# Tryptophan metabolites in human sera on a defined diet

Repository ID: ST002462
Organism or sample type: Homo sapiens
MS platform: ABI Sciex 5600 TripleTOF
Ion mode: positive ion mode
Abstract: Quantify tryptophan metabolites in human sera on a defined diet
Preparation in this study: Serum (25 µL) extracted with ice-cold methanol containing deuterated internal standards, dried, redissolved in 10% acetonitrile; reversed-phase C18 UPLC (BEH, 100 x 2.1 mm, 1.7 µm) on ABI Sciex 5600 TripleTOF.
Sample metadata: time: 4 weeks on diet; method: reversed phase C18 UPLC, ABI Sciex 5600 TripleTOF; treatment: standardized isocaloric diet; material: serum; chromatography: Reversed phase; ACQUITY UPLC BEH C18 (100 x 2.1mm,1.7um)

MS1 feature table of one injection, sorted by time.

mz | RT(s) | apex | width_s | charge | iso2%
146.076 | 249 | 1.3e2 | 14 | - | -
153.142 | 249 | 1.2e2 | 9 | - | -
219.129 | 249 | 1.2e2 | 11 | - | -
115.951 | 249 | 1.2e2 | 18 | - | -
181.951 | 249 | 1.2e2 | 25 | - | -
218.952 | 249 | 1.1e2 | 25 | - | -
104.079 | 249 | 1.0e2 | 9 | - | -
239.265 | 249 | 9.1e1 | 64 | - | -
238.971 | 249 | 9.1e1 | 51 | - | -
154.102 | 249 | 9.0e1 | 7 | - | -
175.131 | 249 | 9.0e1 | 12 | - | -
214.131 | 249 | 8.6e1 | 16 | - | -
147.967 | 249 | 7.7e1 | 14 | - | -
135.129 | 249 | 6.3e1 | 12 | - | -
187.979 | 249 | 6.2e1 | 23 | - | -
168.120 | 251 | 6.2e1 | 18 | - | -
81.039 | 251 | 3.3e1 | 16 | - | -
71.934 | 255 | 3.1e2 | 18 | - | -
101.069 | 255 | 1.4e2 | 14 | - | -
153.107 | 258 | 8.9e2 | 9 | - | -
211.118 | 258 | 5.4e2 | 9 | - | -
131.981 | 258 | 2.8e2 | 14 | - | -
135.093 | 258 | 2.1e2 | 14 | - | -
85.947 | 258 | 1.8e2 | 16 | - | -
288.142 | 258 | 1.5e2 | 11 | - | -
99.956 | 258 | 1.5e2 | 28 | - | -
293.889 | 258 | 1.4e2 | 14 | - | -
112.086 | 258 | 1.4e2 | 34 | - | -
163.956 | 258 | 1.3e2 | 11 | - | -
108.054 | 258 | 1.3e2 | 21 | - | -
383.346 | 258 | 8.1e1 | 16 | - | -
179.123 | 258 | 7.4e1 | 28 | - | -
224.095 | 258 | 4.1e1 | 14 | - | -
305.194 | 260 | 5.8e2 | 9 | - | -
156.118 | 260 | 3.8e2 | 9 | - | -
229.169 | 260 | 7.6e1 | 18 | - | -
268.139 | 260 | 7.4e1 | 21 | - | -
138.106 | 260 | 7.3e1 | 14 | - | -
212.904 | 260 | 7.0e1 | 67 | - | -
234.971 | 260 | 6.6e1 | 32 | - | -
75.951 | 260 | 5.7e1 | 21 | - | -
246.892 | 260 | 5.2e1 | 14 | - | -
245.915 | 262 | 7.9e1 | 25 | - | -
193.106 | 262 | 7.8e1 | 30 | - | -
215.113 | 262 | 4.6e1 | 21 | - | -
160.149 | 265 | 5.6e2 | 16 | - | -
107.058 | 265 | 1.6e2 | 11 | - | -
191.959 | 265 | 1.3e2 | 9 | - | -
155.018 | 265 | 1.1e2 | 18 | - | -
199.119 | 265 | 1.1e2 | 18 | - | -
270.312 | 265 | 9.0e1 | 28 | - | -
152.087 | 265 | 7.9e1 | 11 | - | -
327.117 | 265 | 7.9e1 | 30 | - | -
166.104 | 265 | 7.2e1 | 11 | - | -
143.948 | 265 | 5.3e1 | 14 | - | -
186.005 | 265 | 4.8e1 | 14 | - | -
197.150 | 267 | 8.4e2 | 7 | 1 | -
139.021 | 267 | 2.3e2 | 16 | - | -
193.146 | 267 | 8.9e1 | 30 | - | -
70.070 | 267 | 4.1e1 | 39 | - | -
261.162 | 269 | 1.5e2 | 30 | - | -
241.913 | 269 | 1.0e2 | 44 | - | -
138.991 | 269 | 8.8e1 | 21 | - | -
55.937 | 272 | 3.1e2 | 51 | - | -
73.950 | 272 | 1.7e2 | 69 | - | -
173.097 | 274 | 4.8e2 | 9 | - | -
99.977 | 274 | 4.6e2 | 18 | - | -
158.134 | 274 | 4.1e2 | 11 | - | -
123.066 | 274 | 4.1e2 | 28 | - | -
117.970 | 274 | 3.9e2 | 16 | - | -
87.951 | 274 | 1.7e2 | 32 | - | -
160.978 | 274 | 1.6e2 | 9 | - | -
110.018 | 274 | 1.5e2 | 18 | - | -
225.940 | 274 | 1.3e2 | 16 | - | -
116.081 | 274 | 1.1e2 | 41 | - | -
138.069 | 274 | 9.9e1 | 25 | - | -
155.987 | 274 | 7.9e1 | 18 | - | -
137.110 | 276 | 8.1e2 | 11 | - | -
155.122 | 276 | 6.2e2 | 16 | - | -
95.093 | 276 | 5.6e2 | 9 | - | -
61.043 | 276 | 3.3e2 | 64 | - | -
119.097 | 276 | 2.6e2 | 16 | - | -
272.067 | 276 | 1.5e2 | 18 | - | -
262.890 | 276 | 9.4e1 | 34 | - | -
108.971 | 276 | 4.7e1 | 46 | - | -
352.356 | 278 | 8.8e2 | 34 | - | -
124.976 | 278 | 8.4e2 | 51 | 1 | -
186.977 | 278 | 6.2e2 | 39 | - | -
114.981 | 278 | 5.9e2 | 25 | - | -
97.974 | 278 | 5.0e2 | 60 | - | -
391.334 | 278 | 4.6e2 | 9 | - | -
128.083 | 278 | 3.8e2 | 9 | - | -
205.109 | 278 | 3.8e2 | 30 | - | -
129.081 | 278 | 3.7e2 | 28 | - | -
219.199 | 278 | 3.5e2 | 28 | - | -
279.126 | 278 | 3.1e2 | 37 | - | -
234.108 | 278 | 2.8e2 | 25 | - | -
258.917 | 278 | 2.7e2 | 25 | - | -
157.983 | 278 | 2.4e2 | 32 | - | -
200.149 | 278 | 2.3e2 | 16 | - | -
125.072 | 278 | 2.3e2 | 9 | - | -
290.079 | 278 | 2.2e2 | 9 | - | -
313.183 | 278 | 2.1e2 | 37 | - | -
187.080 | 278 | 2.0e2 | 37 | - | -
195.970 | 278 | 2.0e2 | 16 | - | -
140.001 | 278 | 1.9e2 | 18 | - | -
178.143 | 278 | 1.7e2 | 16 | - | -
413.321 | 278 | 1.6e2 | 16 | - | -
93.077 | 278 | 1.6e2 | 18 | - | -
135.959 | 278 | 1.5e2 | 44 | - | -
371.360 | 278 | 1.4e2 | 30 | - | -
102.100 | 278 | 1.3e2 | 46 | - | -
177.074 | 278 | 1.3e2 | 11 | - | -
104.017 | 278 | 1.2e2 | 44 | - | -
115.098 | 278 | 1.2e2 | 9 | - | -
138.001 | 278 | 1.1e2 | 14 | - | -
133.943 | 278 | 9.3e1 | 71 | - | -
133.042 | 278 | 9.3e1 | 53 | - | -
177.109 | 281 | 8.1e2 | 7 | - | -
107.095 | 281 | 3.9e2 | 11 | - | -
125.108 | 281 | 3.1e2 | 18 | - | -
341.135 | 281 | 2.8e2 | 23 | - | -
97.073 | 281 | 2.0e2 | 9 | - | -
135.093 | 281 | 1.8e2 | 9 | - | -
84.003 | 281 | 1.5e2 | 55 | - | -
188.093 | 281 | 1.4e2 | 28 | - | -
132.114 | 281 | 1.3e2 | 18 | - | -
79.060 | 281 | 1.3e2 | 16 | - | -
209.139 | 281 | 9.1e1 | 23 | - | -
170.134 | 281 | 7.4e1 | 25 | - | -
186.133 | 281 | 6.5e1 | 25 | - | -
85.001 | 281 | 6.4e1 | 110 | - | -
182.102 | 281 | 4.9e1 | 21 | - | -
445.309 | 283 | 9.3e2 | 7 | - | -
143.973 | 283 | 6.5e2 | 30 | 1 | 38
208.966 | 283 | 6.4e2 | 30 | - | -
145.944 | 283 | 6.3e2 | 71 | - | -
136.075 | 283 | 5.9e2 | 62 | - | -
100.966 | 283 | 5.1e2 | 16 | - | -
175.137 | 283 | 4.6e2 | 7 | - | -
335.168 | 283 | 4.3e2 | 28 | - | -
353.360 | 283 | 4.2e2 | 14 | - | -
128.983 | 283 | 3.7e2 | 18 | - | -
110.971 | 283 | 3.7e2 | 11 | - | -
225.283 | 283 | 3.6e2 | 11 | - | -
220.137 | 283 | 3.2e2 | 32 | - | -
161.027 | 283 | 3.2e2 | 16 | - | -
102.965 | 283 | 3.1e2 | 14 | - | -
111.972 | 283 | 2.6e2 | 11 | - | -
109.111 | 283 | 2.5e2 | 18 | - | -
129.985 | 283 | 2.3e2 | 14 | - | -
210.950 | 283 | 2.3e2 | 14 | - | -
90.954 | 283 | 2.1e2 | 18 | - | -
115.950 | 283 | 2.0e2 | 14 | - | -
275.923 | 283 | 1.9e2 | 23 | - | -
118.950 | 283 | 1.9e2 | 25 | - | -
217.885 | 283 | 1.8e2 | 23 | - | -
168.122 | 283 | 1.8e2 | 9 | - | -
86.103 | 283 | 1.7e2 | 14 | - | -
101.950 | 283 | 1.6e2 | 18 | - | -
191.127 | 283 | 1.4e2 | 23 | - | -
74.943 | 283 | 1.2e2 | 18 | - | -
113.117 | 283 | 1.1e2 | 92 | - | -
121.039 | 283 | 9.9e1 | 41 | - | -
91.513 | 283 | 9.7e1 | 71 | - | -
139.053 | 283 | 8.0e1 | 14 | - | -
290.893 | 283 | 7.7e1 | 34 | - | -
184.905 | 283 | 7.7e1 | 55 | - | -
113.143 | 283 | 7.2e1 | 18 | - | -
223.933 | 283 | 6.9e1 | 28 | - | -
150.144 | 283 | 5.6e1 | 30 | - | -
223.156 | 285 | 1.4e2 | 18 | - | -
108.091 | 285 | 1.1e2 | 48 | - | -
384.349 | 285 | 1.0e2 | 18 | - | -
116.984 | 285 | 9.8e1 | 51 | - | -
151.127 | 285 | 7.4e1 | 64 | - | -
184.118 | 285 | 6.9e1 | 23 | - | -
260.065 | 288 | 8.4e2 | 7 | - | -
288.063 | 288 | 8.2e2 | 9 | - | -
85.035 | 288 | 5.7e2 | 14 | - | -
77.044 | 288 | 3.8e2 | 7 | - | -
234.010 | 288 | 3.4e2 | 11 | - | -
220.206 | 288 | 3.2e2 | 21 | - | -
72.942 | 288 | 2.8e2 | 53 | - | -
69.999 | 288 | 2.5e2 | 32 | - | -
203.075 | 288 | 2.4e2 | 28 | - | -
355.155 | 288 | 1.8e2 | 16 | - | -
113.045 | 288 | 1.7e2 | 39 | - | -
197.112 | 288 | 1.7e2 | 16 | - | -
134.073 | 288 | 1.5e2 | 9 | - | -
195.141 | 288 | 1.4e2 | 18 | - | -
120.055 | 288 | 1.3e2 | 14 | - | -
149.076 | 288 | 1.3e2 | 11 | - | -
103.964 | 288 | 1.2e2 | 39 | - | -
100.941 | 288 | 1.1e2 | 32 | - | -
171.098 | 288 | 1.1e2 | 18 | - | -
70.996 | 288 | 8.7e1 | 90 | - | -
157.100 | 288 | 7.1e1 | 39 | - | -
128.963 | 290 | 5.0e2 | 55 | - | -
207.086 | 290 | 2.8e2 | 23 | - | -
155.097 | 290 | 1.5e2 | 28 | - | -
143.096 | 290 | 5.9e1 | 18 | - | -
236.965 | 292 | 3.1e2 | 48 | - | -
156.981 | 292 | 3.0e2 | 30 | - | -
142.980 | 292 | 2.6e2 | 30 | - | -
141.002 | 292 | 2.4e2 | 80 | - | -
181.106 | 292 | 2.4e2 | 12 | - | -
239.116 | 292 | 2.2e2 | 37 | - | -
193.142 | 292 | 1.9e2 | 9 | - | -
351.348 | 292 | 1.9e2 | 18 | - | -
90.515 | 292 | 1.9e2 | 39 | - | -
180.123 | 292 | 1.6e2 | 14 | - | -
167.124 | 292 | 1.5e2 | 21 | - | -
127.088 | 292 | 1.4e2 | 21 | - | -
82.020 | 292 | 1.4e2 | 23 | - | -
107.058 | 292 | 1.4e2 | 9 | - | -
465.503 | 292 | 1.3e2 | 23 | - | -
153.142 | 292 | 1.2e2 | 51 | - | -
84.952 | 292 | 1.2e2 | 16 | - | -
392.335 | 292 | 1.2e2 | 53 | - | -
119.969 | 292 | 8.8e1 | 14 | - | -
200.096 | 292 | 8.5e1 | 23 | - | -
160.114 | 292 | 7.6e1 | 25 | - | -
113.070 | 292 | 6.4e1 | 39 | - | -
230.917 | 292 | 6.1e1 | 21 | - | -
135.130 | 292 | 5.8e1 | 21 | - | -
130.062 | 295 | 7.8e2 | 9 | - | -
195.933 | 295 | 6.0e2 | 32 | - | -
91.061 | 295 | 2.5e2 | 44 | - | -
371.148 | 295 | 1.3e2 | 28 | - | -
225.987 | 295 | 1.1e2 | 18 | - | -
147.128 | 295 | 9.6e1 | 99 | - | -
197.102 | 295 | 9.4e1 | 28 | - | -
166.104 | 295 | 9.2e1 | 23 | - | -
154.102 | 295 | 7.7e1 | 37 | - | -
413.321 | 295 | 7.3e1 | 32 | - | -
158.170 | 295 | 6.0e1 | 32 | - | -
102.064 | 295 | 4.8e1 | 14 | - | -
172.010 | 297 | 1.6e2 | 9 | - | -
138.068 | 297 | 1.2e2 | 16 | - | -
131.130 | 297 | 1.1e2 | 28 | - | -
216.150 | 297 | 9.4e1 | 23 | - | -
181.141 | 297 | 9.1e1 | 16 | - | -
218.952 | 297 | 7.9e1 | 23 | - | -
186.170 | 297 | 7.3e1 | 21 | - | -
142.099 | 297 | 6.4e1 | 7 | - | -
172.152 | 297 | 5.6e1 | 39 | - | -
95.093 | 299 | 8.1e2 | 9 | - | -
141.105 | 299 | 3.9e2 | 11 | - | -
105.079 | 299 | 3.4e2 | 18 | - | -
81.076 | 299 | 2.0e2 | 18 | - | -
79.060 | 299 | 1.9e2 | 11 | - | -
137.076 | 299 | 1.8e2 | 39 | - | -
167.087 | 299 | 1.7e2 | 23 | - | -
129.103 | 299 | 1.2e2 | 14 | - | -
125.997 | 299 | 8.7e1 | 32 | - | -
122.092 | 299 | 6.7e1 | 23 | - | -
186.006 | 299 | 6.6e1 | 18 | - | -
75.049 | 299 | 6.6e1 | 106 | - | -
68.998 | 299 | 6.3e1 | 62 | - | -
155.122 | 301 | 1.7e2 | 11 | - | -
193.940 | 301 | 9.4e1 | 14 | - | -
183.121 | 304 | 6.1e2 | 11 | - | -
139.089 | 304 | 3.9e2 | 14 | - | -
56.968 | 304 | 1.7e2 | 122 | - | -
69.049 | 304 | 1.6e2 | 44 | - | -
148.054 | 304 | 1.3e2 | 9 | - | -
156.120 | 304 | 9.7e1 | 16 | - | -
74.065 | 304 | 8.4e1 | 87 | - | -
148.949 | 304 | 7.4e1 | 39 | - | -
79.005 | 304 | 6.3e1 | 48 | - | -
75.951 | 304 | 6.0e1 | 57 | - | -
129.067 | 306 | 9.1e2 | 11 | - | -
101.068 | 306 | 7.1e2 | 14 | - | -
111.054 | 306 | 6.5e2 | 11 | - | -
185.004 | 306 | 2.0e2 | 21 | - | -
221.178 | 306 | 1.7e2 | 23 | - | -
124.050 | 308 | 5.4e1 | 37 | - | -
194.096 | 311 | 7.3e2 | 9 | - | -
215.149 | 311 | 3.6e2 | 25 | - | -
111.090 | 311 | 1.8e2 | 16 | - | -
122.976 | 311 | 1.6e2 | 46 | - | -
163.956 | 311 | 1.4e2 | 16 | - | -
139.125 | 311 | 1.3e2 | 78 | - | -
94.073 | 311 | 1.2e2 | 57 | - | -
172.115 | 311 | 9.2e1 | 53 | - | -
197.139 | 311 | 8.7e1 | 14 | - | -
83.946 | 311 | 6.4e1 | 44 | - | -
190.070 | 315 | 3.5e2 | 9 | - | -
223.930 | 315 | 6.1e1 | 23 | - | -
243.151 | 318 | 9.0e2 | 11 | - | -
283.149 | 318 | 7.8e2 | 18 | - | -
225.138 | 318 | 7.7e2 | 9 | - | -
165.109 | 318 | 5.7e2 | 9 | - | -
184.123 | 318 | 5.3e2 | 11 | - | -
91.061 | 318 | 3.3e2 | 9 | - | -
313.187 | 318 | 3.1e2 | 9 | - | -
171.098 | 318 | 1.0e2 | 51 | - | -
90.955 | 318 | 9.8e1 | 16 | - | -
383.344 | 318 | 7.9e1 | 16 | - | -
241.912 | 318 | 7.2e1 | 16 | - | -
153.072 | 318 | 6.6e1 | 30 | - | -
151.127 | 318 | 6.4e1 | 16 | - | -
98.068 | 318 | 5.6e1 | 18 | - | -
132.974 | 318 | 4.7e1 | 18 | - | -
131.130 | 318 | 4.4e1 | 16 | - | -
81.943 | 318 | 4.0e1 | 25 | - | -
144.117 | 320 | 1.9e2 | 21 | - | -
303.920 | 322 | 1.0e2 | 28 | - | -
101.950 | 322 | 8.4e1 | 14 | - | -
146.074 | 322 | 5.6e1 | 57 | - | -
108.971 | 322 | 5.3e1 | 16 | - | -
141.996 | 322 | 5.1e1 | 16 | - | -
164.089 | 322 | 3.9e1 | 21 | - | -
265.898 | 322 | 3.8e1 | 14 | - | -
105.079 | 324 | 8.9e2 | 11 | - | -
81.076 | 324 | 7.0e2 | 11 | - | -
225.069 | 324 | 6.9e2 | 12 | - | -
145.064 | 324 | 6.7e2 | 11 | - | -
267.211 | 324 | 5.3e2 | 14 | - | -
213.135 | 324 | 4.5e2 | 9 | - | -
167.088 | 324 | 2.2e2 | 14 | - | -
77.044 | 324 | 2.0e2 | 11 | - | -
268.136 | 324 | 1.5e2 | 14 | - | -
235.121 | 324 | 1.5e2 | 37 | - | -
133.077 | 324 | 1.2e2 | 12 | - | -
179.091 | 324 | 9.7e1 | 21 | - | -
135.056 | 324 | 8.9e1 | 18 | - | -
129.104 | 324 | 8.2e1 | 16 | - | -
161.113 | 324 | 8.2e1 | 21 | - | -
253.211 | 324 | 7.9e1 | 28 | - | -
109.073 | 324 | 7.5e1 | 18 | - | -
85.035 | 324 | 7.4e1 | 16 | - | -
97.072 | 324 | 5.9e1 | 25 | - | -
153.107 | 327 | 6.1e2 | 16 | - | -
172.008 | 327 | 7.7e1 | 28 | - | -
157.111 | 327 | 7.3e1 | 16 | - | -
196.933 | 327 | 6.4e1 | 14 | - | -
183.083 | 331 | 2.1e2 | 14 | - | -
154.984 | 331 | 9.0e1 | 34 | - | -
218.953 | 331 | 8.6e1 | 53 | - | -
128.121 | 331 | 7.3e1 | 18 | - | -
217.027 | 331 | 6.5e1 | 16 | - | -
230.129 | 331 | 6.2e1 | 12 | - | -
239.265 | 331 | 5.2e1 | 28 | - | -
147.060 | 331 | 5.1e1 | 16 | - | -
209.141 | 334 | 3.5e2 | 12 | - | -
225.135 | 334 | 1.4e2 | 18 | - | -
207.124 | 334 | 7.8e1 | 21 | - | -
174.071 | 334 | 7.5e1 | 11 | - | -
154.102 | 334 | 7.2e1 | 11 | - | -
143.094 | 334 | 6.2e1 | 16 | - | -
281.087 | 334 | 5.2e1 | 18 | - | -
135.093 | 336 | 3.7e2 | 14 | - | -
125.107 | 336 | 3.0e2 | 9 | - | -
274.143 | 336 | 2.4e2 | 9 | - | -
107.095 | 336 | 2.0e2 | 11 | - | -
221.141 | 336 | 8.3e1 | 55 | - | -
149.074 | 338 | 3.2e2 | 9 | - | -
275.921 | 338 | 8.4e1 | 39 | - | -
185.107 | 338 | 6.6e1 | 18 | - | -
223.157 | 338 | 5.8e1 | 23 | - | -
196.908 | 338 | 5.2e1 | 21 | - | -
123.091 | 343 | 7.0e2 | 9 | - | -
267.152 | 343 | 2.8e2 | 11 | - | -
209.139 | 343 | 2.6e2 | 9 | - | -
243.914 | 343 | 1.0e2 | 34 | - | -
202.129 | 343 | 7.7e1 | 18 | - | -
160.977 | 343 | 7.4e1 | 21 | - | -
178.140 | 343 | 7.2e1 | 23 | - | -
127.085 | 343 | 6.2e1 | 18 | - | -
141.084 | 343 | 5.7e1 | 18 | - | -
103.963 | 343 | 5.5e1 | 14 | - | -
211.167 | 347 | 8.8e2 | 7 | - | -
271.147 | 347 | 7.5e2 | 16 | - | -
231.147 | 347 | 6.8e2 | 14 | - | -
199.118 | 347 | 2.6e2 | 23 | - | -
191.089 | 347 | 1.5e2 | 23 | - | -
313.185 | 347 | 9.6e1 | 16 | - | -
194.104 | 347 | 6.8e1 | 18 | - | -
144.997 | 347 | 5.0e1 | 21 | - | -
184.906 | 350 | 9.6e1 | 34 | - | -
216.148 | 350 | 9.4e1 | 25 | - | -
181.951 | 350 | 8.2e1 | 30 | - | -
181.144 | 350 | 6.7e1 | 18 | - | -
163.958 | 350 | 6.4e1 | 16 | - | -
122.092 | 350 | 5.9e1 | 16 | - | -
193.938 | 350 | 5.9e1 | 21 | - | -
139.053 | 350 | 5.9e1 | 12 | - | -
223.935 | 350 | 4.6e1 | 18 | - | -
151.090 | 352 | 8.6e2 | 9 | - | -
95.093 | 352 | 4.7e2 | 9 | - | -
311.243 | 352 | 2.3e2 | 14 | - | -
116.980 | 352 | 7.1e1 | 14 | - | -
215.995 | 352 | 5.1e1 | 14 | - | -
135.057 | 357 | 8.1e1 | 30 | - | -
133.943 | 357 | 7.3e1 | 25 | - | -
158.170 | 357 | 7.2e1 | 23 | - | -
283.149 | 359 | 7.4e2 | 16 | - | -
333.229 | 359 | 5.6e2 | 18 | - | -
